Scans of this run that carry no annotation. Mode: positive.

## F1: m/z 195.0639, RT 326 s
strong (>30%): 138.0352
medium (5-30%): 83.0199 110.0362 123.0102 195.0639
weak (<5%): 109.0041 139.0387

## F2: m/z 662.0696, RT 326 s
strong (>30%): 662.0685
medium (5-30%): 133.0536 144.0477 177.0860 632.7184 633.0505 633.3859 659.4354 660.3913 660.4304
weak (<5%): 89.0208 166.0637 188.0799 618.0374 618.3780 620.3945 659.8945 660.1492

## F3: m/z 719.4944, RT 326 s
strong (>30%): 719.4940
weak (<5%): 677.4462

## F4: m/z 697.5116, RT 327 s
strong (>30%): 157.0942 694.4500 694.9463 695.4485
medium (5-30%): 97.0279 99.0439 115.0413 117.0579 158.0973 175.1079 620.9023 660.3833 664.4172 664.9176 676.7456 677.0800 693.9268 695.9452

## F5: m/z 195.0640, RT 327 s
strong (>30%): 138.0354
medium (5-30%): 83.0203 110.0361 123.0098 195.0643
weak (<5%): 139.0393

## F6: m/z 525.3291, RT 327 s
strong (>30%): 525.3285
medium (5-30%): 496.3253
weak (<5%): 117.0207 117.0560 133.0541 228.9613 429.2343 467.8073 489.3179 496.8243 497.3235 523.3242

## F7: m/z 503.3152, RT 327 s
strong (>30%): 467.3039 503.3144
medium (5-30%): 467.8042 468.3058
weak (<5%): 104.9557 117.0210 131.0390 186.9723 268.9843 430.3612 466.2943 466.7960 468.8084

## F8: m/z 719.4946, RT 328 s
strong (>30%): 719.4941
weak (<5%): 677.4459

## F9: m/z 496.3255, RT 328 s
strong (>30%): 496.3251
weak (<5%): 495.3005

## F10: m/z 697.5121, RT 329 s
strong (>30%): 99.0439 115.0408 157.0942 694.4479 695.4429 695.9423
medium (5-30%): 97.0266 116.0446 117.0578 133.0534 158.0974 175.1067 215.1436 657.9156 660.4021 664.4218 693.9260 694.9507

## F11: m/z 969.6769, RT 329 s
strong (>30%): 969.6761
weak (<5%): 967.6242

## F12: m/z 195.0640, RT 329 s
strong (>30%): 110.0363 138.0354
medium (5-30%): 83.0202 123.0096 195.0638
weak (<5%): 139.0376

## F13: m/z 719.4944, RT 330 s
strong (>30%): 719.4938
weak (<5%): 677.4457

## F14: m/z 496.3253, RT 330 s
strong (>30%): 496.3248
weak (<5%): 495.2987 495.8018

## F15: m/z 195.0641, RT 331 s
strong (>30%): 138.0352
medium (5-30%): 83.0200 110.0360 123.0100 139.0379 195.0638

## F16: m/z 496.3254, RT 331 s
strong (>30%): 496.3250
weak (<5%): 495.3006 495.8038

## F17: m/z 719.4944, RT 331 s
strong (>30%): 719.4942
weak (<5%): 133.0548 677.4457 696.0939 696.4272 696.7622 715.9590 716.4557 717.4745

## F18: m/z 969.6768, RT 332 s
strong (>30%): 969.6766
weak (<5%): 967.6298

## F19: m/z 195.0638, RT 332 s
strong (>30%): 138.0352
medium (5-30%): 110.0362 123.0095 195.0637
weak (<5%): 83.0191

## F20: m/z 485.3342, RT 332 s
strong (>30%): 117.0568 175.1045 313.1848 331.1943 389.2414 445.2751 447.2863
medium (5-30%): 104.9567 133.0547 172.9515 186.9724 233.1548 255.1361 371.2281 390.2499 429.2814 446.2812 448.2891

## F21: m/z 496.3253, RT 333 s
strong (>30%): 496.3248
weak (<5%): 495.3146 495.8116

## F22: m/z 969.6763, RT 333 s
strong (>30%): 969.6759
weak (<5%): 966.6100 967.1125 967.6238 968.1196

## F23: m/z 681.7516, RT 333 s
strong (>30%): 679.4427 681.7508
medium (5-30%): 652.0662 652.4008 652.7338 678.4167 678.9171 679.9443
weak (<5%): 89.0204 133.0547 144.0479 166.0644 177.0851 519.2583 637.3887 637.7247 653.0687 666.7383

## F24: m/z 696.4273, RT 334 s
strong (>30%): 693.4406 696.4259
medium (5-30%): 166.0629 652.0621 666.7411 667.0740 667.4073 693.9431 694.4465
weak (<5%): 89.0205 133.0540 144.0461 177.0861 637.7175 652.3951 652.7280 657.4310 667.7462

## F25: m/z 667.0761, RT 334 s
strong (>30%): 667.0752
medium (5-30%): 195.0630 637.3891 637.7227 664.4272 664.9307
weak (<5%): 89.0209 133.0538 144.0468 166.0628 177.0868 363.1648 519.2574 622.7097 635.4123 638.0573 638.3921 665.4195

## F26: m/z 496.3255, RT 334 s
strong (>30%): 496.3246
weak (<5%): 389.2435 441.2086 447.2852

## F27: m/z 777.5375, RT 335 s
strong (>30%): 777.5372
weak (<5%): 774.5051 775.0056

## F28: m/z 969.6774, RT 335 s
strong (>30%): 969.6763
medium (5-30%): 967.6607
weak (<5%): 497.2771 966.6088 967.1051 968.1055

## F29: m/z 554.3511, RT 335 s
strong (>30%): 554.3503
medium (5-30%): 525.3490
weak (<5%): 117.0197 228.9623 371.1955 496.3262 517.3315 518.3367 525.8502 526.3485

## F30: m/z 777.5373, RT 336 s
strong (>30%): 777.5370
weak (<5%): 774.5056 775.0078 775.5090

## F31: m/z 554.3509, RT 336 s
strong (>30%): 554.3505
medium (5-30%): 525.3466 525.8485
weak (<5%): 117.0214 117.0574 133.0545 228.9620 363.1659 371.1993 429.2433 496.8266 518.3358 526.3500 526.8497 552.3455

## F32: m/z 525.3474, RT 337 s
strong (>30%): 525.3465
weak (<5%): 117.0565 522.2645

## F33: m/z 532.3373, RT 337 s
strong (>30%): 496.3247 532.3364
medium (5-30%): 307.0942 363.1611 419.2295 496.8263 497.3282
weak (<5%): 117.0229 251.0291 364.1651 475.2921 495.3168 497.8306

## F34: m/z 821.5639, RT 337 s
strong (>30%): 821.5638
weak (<5%): 519.2566 520.2615 652.3987 799.5199 800.5149 818.0117 818.5308 819.0337 819.5306 820.0018

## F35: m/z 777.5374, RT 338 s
strong (>30%): 777.5371
weak (<5%): 774.5044 775.0073

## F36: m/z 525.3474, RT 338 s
strong (>30%): 525.3466
weak (<5%): 524.3201 524.8213

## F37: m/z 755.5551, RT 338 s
strong (>30%): 157.0939 752.4944 752.9924 753.4935
medium (5-30%): 99.0437 115.0415 117.0575 158.0976 175.1063 215.1430 363.1632 519.2534 751.5327 753.9919
weak (<5%): 97.0257 520.2585

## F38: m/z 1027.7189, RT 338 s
strong (>30%): 1027.7183
weak (<5%): 1025.6675

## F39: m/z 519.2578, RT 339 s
strong (>30%): 519.2582
medium (5-30%): 517.3299
weak (<5%): 117.0566 131.0383 363.1650 364.1613 371.2276 389.2413 444.3795 447.2823

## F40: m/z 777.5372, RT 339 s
strong (>30%): 777.5367
weak (<5%): 774.5047

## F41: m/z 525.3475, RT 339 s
strong (>30%): 525.3469
weak (<5%): 524.3219 524.8236

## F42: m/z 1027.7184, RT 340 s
strong (>30%): 1027.7179
weak (<5%): 1025.6714

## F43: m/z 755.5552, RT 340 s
strong (>30%): 157.0939 752.4924 752.9930
medium (5-30%): 81.0287 99.0437 115.0406 117.0576 158.0955 175.1048 363.1614 751.9685 753.4983 753.9968
weak (<5%): 97.0259 519.2537 520.2621

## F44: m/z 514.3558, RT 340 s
strong (>30%): 117.0573 175.1064 186.9712 389.2413 447.2861
medium (5-30%): 118.0601 255.1372 268.9795 283.2478 313.1841 331.1979 363.1631 371.2296 390.2443 429.2776 487.3197 488.3213 505.3352

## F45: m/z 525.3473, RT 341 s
strong (>30%): 525.3471
weak (<5%): 524.3264 524.8259

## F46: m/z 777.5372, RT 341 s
strong (>30%): 777.5372
weak (<5%): 774.5002 775.0085 775.5173

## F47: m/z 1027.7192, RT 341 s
strong (>30%): 1027.7185
weak (<5%): 1025.6956

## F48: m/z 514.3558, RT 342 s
strong (>30%): 117.0570 175.1064 186.9697 268.9825 313.1849 331.1946 363.1609 371.2338 389.2425 447.2866 487.3216 505.3305
medium (5-30%): 104.9562 233.1548 255.1407 429.2786 473.3033 473.8042

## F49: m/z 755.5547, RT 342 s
strong (>30%): 157.0940 751.9676 752.4887 752.9899 753.4894
medium (5-30%): 99.0430 115.0404 117.0573 133.0547 158.0993 363.1607 519.2590 520.2672 718.9274 722.4579 722.9621 751.4700 753.9963

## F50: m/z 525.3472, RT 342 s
strong (>30%): 525.3467
weak (<5%): 524.3366 524.8383

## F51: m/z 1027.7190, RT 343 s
strong (>30%): 1027.7180
weak (<5%): 1025.7029

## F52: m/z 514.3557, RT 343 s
strong (>30%): 117.0566 175.1071 186.9709 313.1873 331.1978 363.1606 371.2343 389.2415 429.2775 447.2812 473.3062 473.8052 487.3172 505.3323
medium (5-30%): 104.9562 128.9213 474.3066 503.3190

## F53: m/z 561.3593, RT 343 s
strong (>30%): 525.3470 525.8486 561.3580
medium (5-30%): 526.3506
weak (<5%): 526.8505

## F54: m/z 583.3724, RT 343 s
strong (>30%): 583.3724
weak (<5%): 117.0206 228.9641 519.2573 520.2606 525.3406 525.8487 539.3495 539.8458 547.3568 554.3684 554.8683 555.3699 558.0156 558.3552 581.3668 581.8713

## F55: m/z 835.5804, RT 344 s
strong (>30%): 835.5792

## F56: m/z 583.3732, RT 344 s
strong (>30%): 583.3722
medium (5-30%): 554.3682
weak (<5%): 117.0206 371.1946 519.2568 520.2604 525.3461 525.8475 540.3433 547.3636 554.8706 555.3724 558.3491 581.3685 581.8705

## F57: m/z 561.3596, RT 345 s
strong (>30%): 525.3467 525.8487 561.3580
medium (5-30%): 526.3495
weak (<5%): 524.3375 526.8496 558.3495

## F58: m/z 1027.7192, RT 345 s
strong (>30%): 1027.7194
medium (5-30%): 1025.7042

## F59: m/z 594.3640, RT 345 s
strong (>30%): 554.3676 594.3632
medium (5-30%): 554.8690 555.3724 590.8802 591.3844 591.8859 592.3812
weak (<5%): 228.9616 525.3471 525.8466 555.8768

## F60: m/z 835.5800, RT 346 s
strong (>30%): 835.5795

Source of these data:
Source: Paenibacillus
Acquired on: impact HD
This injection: medium: Nutrient Broth; material: bacterial culture extract; time: 96 h
Title: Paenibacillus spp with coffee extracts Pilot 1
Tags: Paenibacillus, Coffee
